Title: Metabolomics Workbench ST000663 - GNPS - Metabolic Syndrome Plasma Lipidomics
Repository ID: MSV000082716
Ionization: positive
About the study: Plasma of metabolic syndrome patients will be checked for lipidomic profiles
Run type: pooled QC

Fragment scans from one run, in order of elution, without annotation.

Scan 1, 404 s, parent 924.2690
m/z | Relative intensity
221.0838 | 6
223.0629 | 12
266.9988 | 13
281.0511 | 27
297.0823 | 11
299.0615 | 9
341.0174 | 33
355.0691 | 85
359.0278 | 11
371.1003 | 100
415.0358 | 8
429.0872 | 92
445.1186 | 68
503.1061 | 19
519.1374 | 16
651.1418 | 7
889.2287 | 44
924.2628 | 74

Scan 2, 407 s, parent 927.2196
m/z | Relative intensity
341.0171 | 30
355.0692 | 89
356.0702 | 85
357.0677 | 79
358.0677 | 40
371.1004 | 82
372.1012 | 80
373.0988 | 75
374.0988 | 38
429.0872 | 54
430.0880 | 68
431.0858 | 71
432.0857 | 47
445.1177 | 36
446.1192 | 49
447.1171 | 49
448.1169 | 34
892.2270 | 100

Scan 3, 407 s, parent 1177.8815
m/z | Relative intensity
184.0732 | 23
748.5992 | 9
749.5933 | 9
758.5627 | 9
758.6269 | 10
760.5827 | 100
761.5827 | 34
786.5945 | 81
787.5997 | 52
787.6219 | 13
809.6462 | 9
810.5925 | 43
810.6208 | 8
811.5911 | 25
834.5851 | 27
834.6172 | 15
835.5944 | 17
1177.8738 | 28

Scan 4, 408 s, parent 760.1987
m/z | Relative intensity
184.0726 | 53
207.0312 | 3
223.0631 | 13
225.0424 | 2
266.9990 | 12
281.0504 | 18
285.0085 | 4
297.0822 | 5
299.0602 | 6
341.0168 | 13
355.0693 | 96
359.0275 | 3
371.1006 | 100
373.0830 | 3
429.0869 | 28
445.1168 | 23
447.0994 | 3
760.1982 | 98

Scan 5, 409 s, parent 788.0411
m/z | Relative intensity
86.0975 | 3
124.9996 | 6
184.0732 | 100
185.0760 | 25
525.3735 | 1
785.0689 | 5

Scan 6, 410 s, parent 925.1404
m/z | Relative intensity
223.0633 | 9
266.9991 | 12
281.0508 | 23
282.0513 | 9
341.0177 | 30
342.0181 | 19
355.0698 | 100
356.0706 | 66
359.0255 | 9
371.1011 | 79
372.1016 | 46
429.0882 | 62
430.0886 | 52
445.1195 | 40
446.1182 | 37
504.1077 | 9
520.1384 | 8
890.2305 | 59

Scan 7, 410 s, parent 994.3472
m/z | Relative intensity
88.1132 | 6
299.0665 | 11
341.0192 | 20
355.0743 | 54
356.0579 | 12
371.0880 | 9
371.1030 | 3
415.0412 | 12
589.1532 | 15
663.1949 | 12
670.9894 | 16
737.2154 | 15
821.0896 | 18
959.2359 | 14
959.2634 | 100
959.2933 | 40
977.2775 | 19
994.3618 | 14

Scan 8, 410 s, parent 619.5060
m/z | Relative intensity
241.1156 | 8
297.1487 | 5
337.2091 | 2
353.2016 | 2
353.2287 | 1
395.2651 | 9
507.3817 | 13
563.4235 | 3
563.4489 | 11
619.5056 | 100

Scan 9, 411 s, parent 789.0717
m/z | Relative intensity
86.0977 | 2
124.9995 | 4
184.0730 | 100
185.0760 | 30
186.0773 | 11
786.0701 | 3

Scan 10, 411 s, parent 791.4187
m/z | Relative intensity
125.0025 | 13
184.0723 | 100
185.0778 | 44
186.0774 | 52
187.0785 | 14
188.0745 | 2
188.0848 | 3
312.0909 | 3
431.0949 | 4
506.1100 | 6
508.3659 | 2
606.5630 | 14
651.5272 | 6
786.5959 | 19
787.6093 | 3
788.5965 | 11
788.6371 | 20
789.6068 | 11

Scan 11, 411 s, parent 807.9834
m/z | Relative intensity
124.9995 | 1
184.0730 | 49
185.0757 | 4
786.5986 | 100
787.6017 | 95
788.6060 | 5

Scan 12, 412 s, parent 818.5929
m/z | Relative intensity
184.0720 | 20
502.3331 | 1
503.3392 | 1
506.3584 | 3
507.3702 | 2
508.3875 | 1
526.3271 | 2
527.3288 | 1
533.3029 | 1
633.5862 | 1
675.9327 | 2
676.4520 | 2
677.5463 | 1
810.5988 | 21
810.6464 | 2
811.6064 | 2
812.5974 | 3
818.6017 | 100

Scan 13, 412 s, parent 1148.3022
m/z | Relative intensity
223.0653 | 3
281.0474 | 4
297.0813 | 3
299.0591 | 2
341.0173 | 3
355.0696 | 18
371.0987 | 41
415.0333 | 1
429.0878 | 11
445.1200 | 22
503.1131 | 2
519.1395 | 7
521.1150 | 1
669.1447 | 2
743.1787 | 2
786.5997 | 2
1113.2753 | 1
1148.3032 | 100

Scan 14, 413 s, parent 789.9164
m/z | Relative intensity
124.9990 | 3
184.0727 | 100
185.0755 | 46
186.0769 | 33
187.0794 | 5
786.5966 | 2
787.0707 | 7

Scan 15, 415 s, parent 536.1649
m/z | Relative intensity
73.0490 | 3
147.0658 | 11
149.0446 | 9
207.0322 | 3
221.0844 | 8
223.0650 | 3
265.0195 | 7
267.0005 | 2
281.0508 | 100
299.0617 | 20
326.9661 | 22
341.0175 | 13
344.9771 | 2
359.0233 | 2
415.0359 | 31
503.1074 | 38
519.1392 | 31
536.1644 | 81

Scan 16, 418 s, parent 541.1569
m/z | Relative intensity
223.0849 | 4
281.0416 | 60
283.0450 | 26
284.0449 | 22
285.0519 | 35
508.0900 | 12
508.1133 | 42
523.1276 | 6
524.1465 | 29
541.1565 | 100

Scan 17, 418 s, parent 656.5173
m/z | Relative intensity
93.0751 | 2
109.1027 | 2
131.0879 | 2
135.1231 | 4
175.1491 | 3
187.1430 | 6
285.2211 | 13
293.2328 | 3
309.0268 | 9
311.2590 | 18
327.0524 | 3
335.2650 | 21
337.2706 | 43
359.2625 | 6
361.2753 | 11
621.4885 | 51
639.4973 | 55
656.5187 | 100

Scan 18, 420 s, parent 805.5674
m/z | Relative intensity
184.0739 | 34
185.0792 | 7
341.0218 | 6
355.0663 | 7
356.0676 | 12
429.1003 | 5
430.0861 | 5
502.3208 | 6
504.3367 | 5
506.3549 | 12
712.1042 | 7
742.1772 | 10
746.5996 | 14
747.5996 | 29
747.6315 | 5
774.6095 | 20
796.5925 | 21
805.5627 | 100

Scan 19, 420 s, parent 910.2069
m/z | Relative intensity
281.0522 | 5
341.0209 | 4
355.0703 | 13
371.1013 | 5
415.0362 | 3
429.0884 | 5
474.9983 | 12
489.0537 | 8
549.0344 | 7
563.0637 | 5
579.0955 | 8
637.0870 | 12
653.0862 | 3
653.1279 | 11
822.6382 | 3
875.1464 | 6
875.1810 | 6
910.2098 | 100

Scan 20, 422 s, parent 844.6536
m/z | Relative intensity
124.9995 | 2
184.0734 | 42
355.0666 | 1
524.3654 | 4
528.3384 | 2
659.5952 | 6
784.0388 | 1
784.5093 | 3
785.4779 | 1
785.5214 | 1
785.6876 | 1
786.5955 | 100
812.6106 | 17

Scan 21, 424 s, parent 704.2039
m/z | Relative intensity
86.0996 | 6
184.0736 | 100
281.0503 | 41
283.0457 | 41
315.0845 | 21
343.0229 | 8
355.0538 | 9
356.0735 | 23
357.0706 | 16
357.0965 | 9
372.0986 | 23
373.0961 | 36
431.0876 | 16
431.0965 | 11
446.1145 | 13
447.1221 | 20
669.1659 | 20
704.2017 | 94

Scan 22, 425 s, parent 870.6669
m/z | Relative intensity
184.0724 | 13
812.6115 | 100
870.6620 | 18

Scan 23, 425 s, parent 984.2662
m/z | Relative intensity
281.0504 | 5
341.0164 | 5
355.0676 | 21
371.0995 | 10
415.0356 | 3
429.0872 | 16
445.1190 | 6
489.0527 | 4
503.1061 | 8
505.0829 | 2
563.0748 | 3
579.1057 | 4
637.0898 | 2
653.1185 | 4
711.1074 | 3
727.1379 | 5
949.2029 | 7
984.2523 | 100

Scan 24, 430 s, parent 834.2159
m/z | Relative intensity
184.0719 | 5
223.0657 | 5
266.9972 | 3
268.9774 | 2
281.0497 | 9
297.0792 | 3
299.0647 | 4
341.0190 | 11
355.0674 | 35
371.0996 | 36
429.0894 | 18
445.1189 | 20
503.1179 | 3
519.1320 | 3
651.5243 | 5
775.5138 | 3
812.6240 | 3
834.2199 | 100

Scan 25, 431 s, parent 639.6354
m/z | Relative intensity
88.1133 | 40
184.0748 | 7
264.2687 | 10
279.1233 | 7
355.0782 | 4
509.1972 | 9
510.1898 | 27
534.5198 | 35
552.5508 | 5
566.2230 | 10
566.2513 | 16
622.2980 | 24
622.3204 | 53
622.3534 | 5
639.6277 | 100

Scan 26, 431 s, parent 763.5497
m/z | Relative intensity
124.9996 | 3
184.0728 | 100
185.0755 | 16
761.1508 | 3

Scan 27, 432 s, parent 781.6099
m/z | Relative intensity
184.0730 | 2
492.3409 | 1
508.3774 | 1
598.5472 | 12
640.5516 | 1
722.5434 | 22
759.6320 | 1
781.6123 | 100

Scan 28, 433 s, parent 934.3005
m/z | Relative intensity
184.0759 | 2
281.0482 | 3
355.0577 | 2
415.0293 | 1
429.0896 | 3
503.1018 | 10
725.1570 | 3
800.5972 | 11
899.2654 | 95
934.2980 | 100

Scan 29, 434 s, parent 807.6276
m/z | Relative intensity
184.0732 | 9
185.0737 | 1
504.3324 | 1
504.3495 | 1
506.3452 | 1
579.5353 | 3
624.5695 | 13
627.5773 | 1
720.5468 | 2
720.6031 | 2
748.5567 | 14
748.5856 | 3
789.6014 | 1
807.6255 | 100

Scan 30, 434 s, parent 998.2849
m/z | Relative intensity
221.0852 | 9
223.0645 | 12
267.0001 | 13
281.0522 | 34
297.0834 | 13
299.0626 | 12
341.0182 | 32
355.0698 | 73
359.0291 | 12
371.1010 | 100
415.0372 | 12
429.0880 | 80
445.1199 | 85
503.1071 | 58
519.1387 | 21
947.2162 | 6
963.2477 | 55
998.2824 | 81

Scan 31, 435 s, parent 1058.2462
m/z | Relative intensity
281.0533 | 5
341.0193 | 4
355.0717 | 19
371.1027 | 10
415.0351 | 3
429.0880 | 11
445.1192 | 7
475.0038 | 4
489.0579 | 5
503.1057 | 6
505.0870 | 3
563.0753 | 7
579.1058 | 7
637.0963 | 4
653.1251 | 7
785.1289 | 3
1023.2180 | 12
1058.2512 | 100

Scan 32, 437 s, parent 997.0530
m/z | Relative intensity
207.0320 | 9
266.9970 | 10
281.0437 | 10
341.0075 | 44
341.0305 | 6
355.0683 | 78
371.1025 | 51
429.0883 | 100
445.1261 | 29
503.1013 | 7
503.1194 | 35
936.6069 | 9
963.2029 | 19
963.2380 | 87

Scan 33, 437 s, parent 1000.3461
m/z | Relative intensity
281.0506 | 32
341.0173 | 29
355.0687 | 73
356.0703 | 46
357.0672 | 49
371.1002 | 100
372.1013 | 60
373.0985 | 65
429.0866 | 70
430.0887 | 45
431.0857 | 57
445.1180 | 66
446.1196 | 43
447.1169 | 54
503.1051 | 33
504.1061 | 25
505.1035 | 38
965.2439 | 88

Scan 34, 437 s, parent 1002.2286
m/z | Relative intensity
355.0685 | 57
356.0692 | 46
357.0665 | 70
358.0670 | 25
371.1002 | 58
372.1006 | 48
373.0980 | 75
374.0985 | 26
429.0861 | 33
430.0879 | 33
431.0849 | 57
432.0845 | 26
445.1177 | 26
446.1180 | 28
447.1168 | 52
448.1160 | 23
505.1027 | 30
967.2426 | 100

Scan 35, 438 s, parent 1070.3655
m/z | Relative intensity
88.1132 | 23
429.0826 | 6
431.0870 | 3
445.1199 | 4
591.1508 | 3
665.1939 | 5
723.1498 | 3
738.1976 | 2
739.1943 | 4
811.2327 | 3
812.2399 | 3
813.2183 | 10
885.1124 | 6
885.2771 | 4
887.2917 | 3
897.1077 | 6
1035.2854 | 100
1035.3550 | 5

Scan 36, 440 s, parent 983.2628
m/z | Relative intensity
184.0671 | 3
356.0685 | 12
357.0725 | 24
371.1185 | 4
432.0762 | 18
503.1128 | 14
788.6122 | 98
789.6056 | 24
983.2759 | 100

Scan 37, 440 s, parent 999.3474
m/z | Relative intensity
266.9986 | 9
281.0511 | 28
282.0515 | 12
341.0176 | 28
342.0195 | 15
355.0698 | 93
356.0710 | 56
371.1011 | 100
372.1020 | 63
429.0880 | 67
430.0887 | 54
445.1194 | 56
446.1201 | 49
503.1064 | 29
504.1064 | 32
519.1368 | 11
520.1373 | 12
964.2485 | 86

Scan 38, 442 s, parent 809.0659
m/z | Relative intensity
124.9985 | 3
184.0728 | 89
185.0798 | 4
580.5334 | 8
585.5781 | 3
603.5305 | 5
624.5554 | 6
624.5937 | 4
625.5106 | 9
625.5721 | 66
667.5616 | 13
721.5446 | 7
748.5570 | 13
749.5603 | 100
788.5768 | 4
788.6115 | 25
806.0227 | 4

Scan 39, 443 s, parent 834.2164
m/z | Relative intensity
207.0317 | 2
223.0630 | 9
266.9983 | 8
281.0508 | 16
285.0093 | 3
297.0812 | 6
299.0601 | 5
341.0174 | 20
355.0693 | 66
359.0280 | 4
371.1006 | 69
429.0875 | 33
445.1185 | 39
447.0979 | 4
503.1063 | 3
519.1359 | 2
774.5737 | 2
834.2151 | 100

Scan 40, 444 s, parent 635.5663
m/z | Relative intensity
81.0735 | 1
95.0865 | 1
121.1013 | 1
163.1501 | 1
245.2245 | 1
246.2333 | 1
261.2200 | 2
264.2393 | 2
335.2604 | 4
336.2603 | 5
337.2736 | 18
338.2784 | 21
339.2867 | 7
340.2942 | 6
599.4999 | 7
600.5049 | 100
617.5005 | 1
618.5160 | 42

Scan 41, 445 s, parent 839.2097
m/z | Relative intensity
184.0725 | 44
343.0152 | 2
355.0675 | 3
356.0704 | 4
357.0624 | 8
358.0659 | 6
359.0620 | 4
371.0967 | 3
372.1017 | 3
373.0970 | 7
374.0976 | 6
375.0999 | 2
431.0865 | 3
432.0821 | 3
433.0884 | 2
447.1205 | 2
448.1172 | 3
839.1977 | 100

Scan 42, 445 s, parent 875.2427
m/z | Relative intensity
59.0621 | 10
184.0719 | 23
185.0747 | 2
186.0734 | 1
187.1560 | 1
773.6552 | 1
787.5745 | 1
787.6082 | 2
787.6398 | 2
816.6203 | 5
816.6547 | 8
817.6224 | 1
817.6486 | 1
875.2424 | 100

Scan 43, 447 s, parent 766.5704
m/z | Relative intensity
93.0767 | 1
184.0717 | 7
361.2739 | 15
378.2767 | 1
389.2997 | 11
406.3082 | 7
579.5352 | 5
581.5391 | 6
605.5748 | 3
625.5590 | 13
766.5677 | 100

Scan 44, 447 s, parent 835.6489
m/z | Relative intensity
223.0642 | 13
266.9996 | 20
267.9966 | 8
281.0497 | 32
282.0515 | 18
297.0815 | 9
299.0588 | 11
341.0159 | 24
342.0177 | 18
355.0684 | 100
356.0698 | 85
371.0992 | 96
372.1000 | 77
429.0879 | 19
430.0845 | 31
445.1184 | 27
446.1191 | 31
835.6431 | 22

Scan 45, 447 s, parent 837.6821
m/z | Relative intensity
184.0737 | 100
223.0637 | 24
281.0504 | 28
283.0470 | 27
343.0126 | 21
355.0697 | 58
356.0698 | 85
357.0669 | 76
358.0690 | 41
371.1005 | 42
372.0991 | 63
373.0976 | 68
374.0980 | 44
430.0885 | 26
446.1145 | 21
447.1140 | 24
448.1132 | 28
778.5344 | 30

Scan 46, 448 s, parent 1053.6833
m/z | Relative intensity
211.1379 | 5
219.1729 | 39
582.3167 | 12
744.4144 | 17
800.4765 | 25
808.5082 | 5
850.4572 | 7
878.5133 | 9
878.5510 | 7
906.4858 | 7
906.5212 | 11
962.6097 | 19
1018.2513 | 7
1018.6457 | 97
1036.6018 | 6
1036.6500 | 27
1049.9011 | 8
1053.6787 | 100

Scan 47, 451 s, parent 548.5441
m/z | Relative intensity
236.2352 | 10
264.2651 | 30
451.3713 | 13
468.3813 | 18
530.5099 | 5
531.2920 | 19
531.3505 | 34
548.5398 | 100

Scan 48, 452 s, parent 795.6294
m/z | Relative intensity
146.9846 | 1
184.0724 | 2
612.5698 | 11
735.4639 | 1
736.5554 | 24
793.1014 | 1
795.6229 | 100

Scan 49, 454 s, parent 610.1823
m/z | Relative intensity
147.0666 | 2
221.0841 | 9
266.9998 | 9
281.0515 | 11
285.0077 | 4
299.0608 | 2
311.2605 | 2
326.9651 | 3
339.2874 | 2
355.0680 | 64
371.1020 | 2
400.9876 | 8
415.0347 | 4
489.0564 | 3
575.5024 | 4
577.1141 | 2
577.1343 | 2
610.1807 | 100

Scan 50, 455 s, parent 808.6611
m/z | Relative intensity
146.9794 | 2
184.0737 | 33
250.2627 | 3
262.2443 | 2
262.2590 | 14
264.2694 | 23
280.2684 | 2
603.5276 | 2
610.5725 | 2
610.5977 | 18
625.5168 | 28
628.5984 | 47
749.5300 | 22
749.5596 | 1
750.6276 | 12
790.6470 | 100
791.6128 | 6
799.6881 | 1

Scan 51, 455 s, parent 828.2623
m/z | Relative intensity
184.0713 | 22
185.0773 | 10
207.0352 | 2
221.0806 | 2
341.0170 | 8
355.0690 | 20
359.0227 | 7
429.0867 | 34
429.1160 | 3
538.4481 | 4
638.5701 | 20
638.6101 | 4
651.1519 | 5
762.5575 | 13
762.5848 | 12
809.7081 | 6
821.6635 | 14
828.2647 | 100

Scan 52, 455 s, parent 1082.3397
m/z | Relative intensity
355.0662 | 2
381.1410 | 2
415.0439 | 2
603.1973 | 5
677.2124 | 2
751.2241 | 4
825.2531 | 5
897.0878 | 2
899.2386 | 1
909.0966 | 5
909.1797 | 2
1047.2982 | 100
1082.3363 | 49

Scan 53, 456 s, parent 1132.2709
m/z | Relative intensity
281.0505 | 3
341.0179 | 2
355.0694 | 11
371.1003 | 6
415.0371 | 2
429.0866 | 8
445.1183 | 3
474.9997 | 2
489.0542 | 3
503.1061 | 3
505.0842 | 2
563.0731 | 4
579.1031 | 4
637.0905 | 4
653.1220 | 4
727.1367 | 3
1097.2317 | 12
1132.2705 | 100

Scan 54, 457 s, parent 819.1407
m/z | Relative intensity
59.0657 | 5
184.0708 | 84
598.5756 | 10
616.6024 | 21
656.6296 | 21
760.5786 | 100
819.1391 | 76

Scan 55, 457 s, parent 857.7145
m/z | Relative intensity
184.0731 | 26
195.0324 | 2
799.6117 | 2
799.6650 | 100
857.7123 | 23

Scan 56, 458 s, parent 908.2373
m/z | Relative intensity
223.0615 | 2
225.0414 | 1
266.9991 | 3
281.0504 | 8
285.0077 | 1
297.0809 | 2
299.0613 | 2
341.0180 | 10
355.0688 | 31
359.0263 | 2
371.0982 | 33
415.0342 | 1
429.0880 | 15
445.1185 | 18
503.1026 | 3
519.1356 | 4
521.1160 | 1
908.2341 | 100

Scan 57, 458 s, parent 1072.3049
m/z | Relative intensity
221.0838 | 11
223.0633 | 10
266.9984 | 10
281.0502 | 29
297.0818 | 13
299.0610 | 11
341.0166 | 25
355.0683 | 66
371.0992 | 80
415.0351 | 11
429.0859 | 63
445.1172 | 77
503.1046 | 53
519.1365 | 26
577.1235 | 18
1021.2329 | 10
1037.2623 | 70
1072.2979 | 100

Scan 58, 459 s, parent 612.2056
m/z | Relative intensity
221.0889 | 15
223.0842 | 8
267.0004 | 14
267.9994 | 11
268.9959 | 16
281.0538 | 19
282.0500 | 11
283.0453 | 12
314.2834 | 12
328.9629 | 9
355.0708 | 58
356.0687 | 41
357.0654 | 100
400.9836 | 9
417.0346 | 15
491.0517 | 10
576.5042 | 45
577.5162 | 14

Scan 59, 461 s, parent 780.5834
m/z | Relative intensity
135.1187 | 1
184.0680 | 2
222.0852 | 1
274.2435 | 1
281.0538 | 3
283.0578 | 1
307.2920 | 2
307.3078 | 1
356.0681 | 1
389.2655 | 2
389.3038 | 41
389.3282 | 1
392.2889 | 18
512.3184 | 3
639.5596 | 10
639.5839 | 12
778.0595 | 3
780.5833 | 100

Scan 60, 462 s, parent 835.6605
m/z | Relative intensity
184.0702 | 1
281.0559 | 1
282.0591 | 1
341.0143 | 1
342.0105 | 1
355.0665 | 1
356.0703 | 2
371.1012 | 1
372.1055 | 1
429.0864 | 2
445.1161 | 1
446.1217 | 1
626.5936 | 1
652.5984 | 12
776.5889 | 26
832.9704 | 1
835.6575 | 100
